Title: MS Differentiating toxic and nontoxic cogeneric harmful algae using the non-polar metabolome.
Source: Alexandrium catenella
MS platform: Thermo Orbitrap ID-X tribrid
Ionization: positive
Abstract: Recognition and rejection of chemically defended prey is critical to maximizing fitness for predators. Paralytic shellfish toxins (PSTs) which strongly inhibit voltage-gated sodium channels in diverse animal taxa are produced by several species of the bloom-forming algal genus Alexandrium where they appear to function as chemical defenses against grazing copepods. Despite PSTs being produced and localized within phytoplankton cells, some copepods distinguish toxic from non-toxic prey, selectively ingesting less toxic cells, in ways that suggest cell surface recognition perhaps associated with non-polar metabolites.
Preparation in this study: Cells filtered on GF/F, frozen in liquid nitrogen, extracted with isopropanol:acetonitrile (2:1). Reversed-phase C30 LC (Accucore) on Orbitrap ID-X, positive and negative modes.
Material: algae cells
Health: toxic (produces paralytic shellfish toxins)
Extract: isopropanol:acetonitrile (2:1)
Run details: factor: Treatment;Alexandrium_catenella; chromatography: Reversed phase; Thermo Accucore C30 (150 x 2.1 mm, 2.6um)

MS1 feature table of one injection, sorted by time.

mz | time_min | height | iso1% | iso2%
894.755 | 9.18 | 1.2e6 | 67 | -
1225.008 | 9.18 | 8.3e5 | 96 | -
896.771 | 9.18 | 7.6e5 | 89 | -
868.739 | 9.18 | 7.5e5 | 69 | -
968.770 | 9.18 | 6.9e5 | 67 | -
794.724 | 9.18 | 5.9e5 | - | -
948.802 | 9.18 | 4.4e5 | - | -
940.739 | 9.18 | 4.3e5 | - | -
834.791 | 9.18 | 3.8e5 | 43 | -
1054.880 | 9.20 | 1.8e6 | 76 | 31
413.266 | 9.21 | 1.7e6 | 28 | 5
301.141 | 9.21 | 7.3e5 | 15 | -
393.298 | 9.21 | 4.0e5 | - | -
980.864 | 9.23 | 8.5e5 | - | -
1249.011 | 9.23 | 4.9e5 | 100 | -
1275.026 | 9.23 | 4.2e5 | 75 | 38
756.666 | 9.24 | 1.4e6 | 55 | 17
930.849 | 9.24 | 1.4e6 | 63 | -
1128.922 | 9.24 | 9.7e5 | - | -
909.788 | 9.25 | 3.3e6 | 60 | 16
954.849 | 9.25 | 1.4e6 | 63 | 26
932.864 | 9.25 | 1.0e6 | 72 | -
908.853 | 9.25 | 8.0e5 | - | -
1617.450 | 9.25 | 5.7e5 | 118 | 65
1792.635 | 9.26 | 6.0e5 | 53 | -
1765.616 | 9.27 | 4.3e6 | 136 | 84
988.927 | 9.27 | 3.6e6 | 78 | 25
907.842 | 9.27 | 1.7e6 | 64 | -
1770.572 | 9.27 | 1.1e6 | 117 | 58
978.849 | 9.27 | 8.9e5 | - | -
605.550 | 9.27 | 8.8e5 | 51 | -
928.833 | 9.27 | 7.1e5 | 66 | -
1201.011 | 9.27 | 7.0e5 | 72 | -
1251.026 | 9.27 | 6.4e5 | 110 | 53
900.750 | 9.27 | 5.0e5 | - | -
934.880 | 9.28 | 3.4e6 | 75 | 12
961.899 | 9.28 | 5.0e5 | - | -
1175.998 | 9.28 | 4.6e5 | - | -
1744.556 | 9.29 | 4.2e6 | 135 | 88
1269.094 | 9.29 | 1.8e6 | 79 | 36
